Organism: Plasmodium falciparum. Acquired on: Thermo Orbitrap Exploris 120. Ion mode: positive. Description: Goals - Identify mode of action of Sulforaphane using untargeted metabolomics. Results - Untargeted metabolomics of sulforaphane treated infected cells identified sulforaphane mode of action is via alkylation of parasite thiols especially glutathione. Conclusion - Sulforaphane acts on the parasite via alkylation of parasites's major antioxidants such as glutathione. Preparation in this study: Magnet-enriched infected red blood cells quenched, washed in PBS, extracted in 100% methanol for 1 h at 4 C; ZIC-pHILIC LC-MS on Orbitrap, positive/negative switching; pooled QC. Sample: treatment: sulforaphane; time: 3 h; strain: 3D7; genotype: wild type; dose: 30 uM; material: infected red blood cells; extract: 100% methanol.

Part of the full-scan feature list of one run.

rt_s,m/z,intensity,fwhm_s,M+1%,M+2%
159,672.025,2.9e6,6,-,-
159,648.411,2.7e6,4,-,-
159,640.497,2.4e6,16,-,-
159,702.643,2.4e6,15,-,-
160,645.408,4.5e6,18,-,-
160,662.919,4.0e6,30,-,-
160,675.760,3.3e6,17,-,-
160,695.326,2.6e6,15,-,-
160,693.637,2.2e6,16,-,-
161,649.611,5.2e6,6,-,-
161,676.127,4.5e6,14,-,-
161,645.208,3.3e6,21,-,-
161,695.215,3.2e6,10,-,-
161,670.979,3.0e6,8,-,-
161,632.201,2.5e6,23,-,-
161,671.202,2.3e6,10,-,-
162,663.019,5.0e6,25,-,-
162,666.087,4.4e6,11,-,-
162,649.811,3.8e6,22,-,-
162,667.221,3.6e6,25,-,-
162,663.120,3.5e6,13,-,-
162,671.925,3.3e6,14,-,-
162,684.832,3.3e6,8,-,-
162,658.316,3.2e6,16,-,-
162,680.763,3.1e6,10,-,-
162,739.577,3.1e6,4,-,-
162,700.330,3.0e6,23,-,-
162,641.106,2.9e6,6,-,-
162,685.032,2.9e6,26,-,-
162,675.926,2.6e6,15,-,-
162,632.302,2.6e6,22,-,-
162,666.198,2.5e6,25,-,-
162,689.234,2.3e6,7,-,-
162,715.340,2.3e6,11,-,-
162,654.114,5.1e6,11,-,-
162,654.314,4.7e6,11,-,-
162,656.415,4.1e6,23,-,-
162,670.868,4.1e6,9,-,-
162,690.546,4.0e6,12,-,-
162,658.516,3.8e6,17,-,-
162,664.420,2.8e6,17,-,-
162,656.193,2.4e6,16,-,-
162,689.435,2.4e6,22,-,-
162,672.125,2.4e6,16,-,-
162,680.929,2.3e6,21,-,-
163,658.616,4.7e6,13,-,-
163,654.013,3.9e6,20,-,-
163,667.522,3.8e6,18,-,-
163,645.308,3.8e6,16,-,-
163,675.871,3.4e6,15,-,-
163,632.401,3.3e6,16,-,-
163,632.000,3.1e6,7,-,-
163,636.502,3.0e6,10,-,-
163,623.295,2.9e6,17,-,-
163,632.101,2.8e6,17,-,-
163,701.560,2.7e6,47,-,-
163,676.094,2.4e6,23,-,-
163,690.435,2.4e6,26,-,-
164,641.006,4.2e6,9,-,-
164,667.422,3.9e6,17,46,-
164,658.416,3.9e6,24,57,-
164,662.819,3.6e6,24,-,-
164,685.133,3.3e6,14,-,-
164,770.570,3.1e6,134,-,-
164,689.334,3.1e6,17,-,-
164,700.665,2.9e6,6,-,-
164,675.983,2.7e6,14,-,-
164,744.468,2.7e6,9,-,-
164,710.114,2.6e6,16,-,-
164,651.412,2.4e6,24,-,-
164,640.406,2.4e6,20,-,-
165,649.911,4.5e6,18,-,-
165,760.630,2.9e6,22,47,-
165,654.414,2.9e6,21,-,-
165,719.897,2.7e6,22,-,-
165,627.698,2.6e6,12,-,-
165,663.220,2.6e6,18,-,-
165,693.738,2.6e6,11,-,-
165,705.110,2.5e6,29,-,-
166,658.717,4.2e6,21,-,-
166,743.542,2.9e6,120,-,-
167,636.403,5.2e6,18,48,-
167,685.654,3.8e6,19,-,-
167,680.730,2.7e6,25,-,-
167,652.412,2.5e6,5,-,-
168,671.825,5.0e6,16,-,-
168,676.227,4.8e6,8,-,-
168,649.711,4.3e6,25,-,-
168,667.322,4.1e6,17,44,-
168,676.428,4.0e6,10,-,-
168,661.085,3.6e6,5,-,-
168,680.630,3.5e6,25,-,-
168,690.658,2.7e6,7,-,-
168,680.651,2.7e6,14,-,-
168,614.490,2.3e6,5,-,-
169,84.510,2.5e7,25,-,-
169,811.604,1.1e7,95,-,-
169,656.304,3.0e6,20,-,-
169,641.518,2.5e6,23,-,-
169,695.662,2.5e6,26,-,-
170,836.616,9.4e6,108,52,19
170,772.585,6.9e6,95,-,-
170,671.724,5.2e6,20,-,-
170,705.582,3.8e6,55,-,-
170,641.206,3.6e6,5,-,-
170,646.520,3.2e6,6,-,-
170,636.704,2.7e6,19,-,-
171,640.905,4.0e6,22,-,-
171,760.549,3.2e6,41,-,-
171,684.932,3.1e6,26,-,-
171,705.333,2.8e6,5,-,-
171,661.196,2.7e6,11,-,-
171,689.135,2.5e6,11,-,-
171,693.838,2.5e6,27,-,-
171,724.901,2.5e6,23,-,-
171,700.219,2.4e6,25,-,-
171,707.046,2.3e6,15,-,-
172,760.539,3.8e6,113,46,-
172,627.597,2.6e6,24,-,-
172,690.769,2.3e6,6,-,-
172,730.574,2.9e6,122,49,-
173,720.555,7.8e6,89,40,-
174,786.601,9.7e7,127,49,-
174,810.601,2.4e7,95,-,-
174,84.622,1.2e7,34,-,-
174,747.573,1.1e7,158,-,-
174,760.630,3.6e6,25,-,-
175,636.603,3.4e6,5,-,-
176,654.214,5.0e6,5,-,-
176,794.569,3.5e6,136,-,-
177,773.589,3.5e6,95,-,-
177,675.543,2.3e6,53,46,-
179,627.798,2.7e6,9,-,-
181,87.736,2.8e6,25,-,-
182,746.570,2.5e7,159,-,-
182,654.013,3.2e6,5,-,-
182,202.078,6.3e6,113,-,-
182,87.401,4.4e6,70,-,-
182,670.867,2.4e6,4,-,-
183,760.585,5.6e8,119,45,13
183,734.570,1.0e8,123,45,11
183,703.575,3.8e7,65,43,-
183,84.510,2.6e7,31,-,-
183,81.619,4.9e6,76,-,-
183,84.733,2.9e6,116,-,-
185,676.227,2.6e6,4,-,-
191,812.617,9.4e6,137,-,-
191,87.625,6.3e6,42,-,-
191,776.608,3.3e6,135,-,-
192,774.601,2.6e7,137,-,-
192,207.159,2.4e7,16,-,-
192,224.186,8.7e6,16,-,-
192,426.358,3.0e6,25,31,-
192,746.604,2.3e6,132,-,-
192,524.371,2.3e6,25,34,-
192,428.373,3.2e6,25,29,-
194,84.622,1.1e7,13,-,-
194,208.162,3.0e6,14,-,-
195,228.196,2.9e6,21,16,-
196,251.185,9.2e6,15,17,-
196,496.340,2.2e6,20,-,-
197,400.342,3.9e6,22,-,-
198,226.180,2.6e6,8,18,-
198,244.191,2.3e6,8,22,-
201,340.260,3.4e7,12,41,-
201,237.170,4.1e6,9,12,-
201,453.845,2.6e6,18,-,-
202,696.538,2.8e6,13,50,-
202,679.512,9.1e7,9,39,8
202,75.502,4.4e6,9,-,-
203,453.344,2.6e8,5,26,3
203,599.402,2.9e7,5,33,-
203,470.370,1.4e7,5,23,-
203,636.335,6.5e6,4,37,-
203,239.149,4.9e6,4,-,-
203,372.249,4.4e6,3,-,-
203,242.102,2.5e6,4,-,-
203,413.288,2.5e6,5,76,-
204,373.233,3.2e8,4,20,2
204,462.349,1.5e7,5,51,-
204,530.282,1.1e7,4,20,-
204,361.140,5.4e6,4,-,-
204,476.250,5.3e6,4,27,-
204,355.223,3.6e6,4,-,-
205,697.522,6.3e6,9,35,-
206,227.175,5.0e7,16,13,-
207,349.265,9.5e6,10,41,-
208,769.558,3.9e6,132,-,-
209,84.622,1.1e7,32,-,-
209,716.523,9.0e6,119,50,-
209,742.539,6.2e6,121,-,-
210,212.095,2.6e7,10,-,-
212,84.510,2.3e7,26,-,-
212,760.630,3.5e6,20,43,-
212,744.589,4.8e6,130,-,-
213,369.352,4.4e6,24,31,-
214,87.625,7.2e6,9,-,-
214,87.736,3.7e6,36,-,-
220,745.592,2.3e6,124,-,-
221,87.625,8.0e6,6,-,-
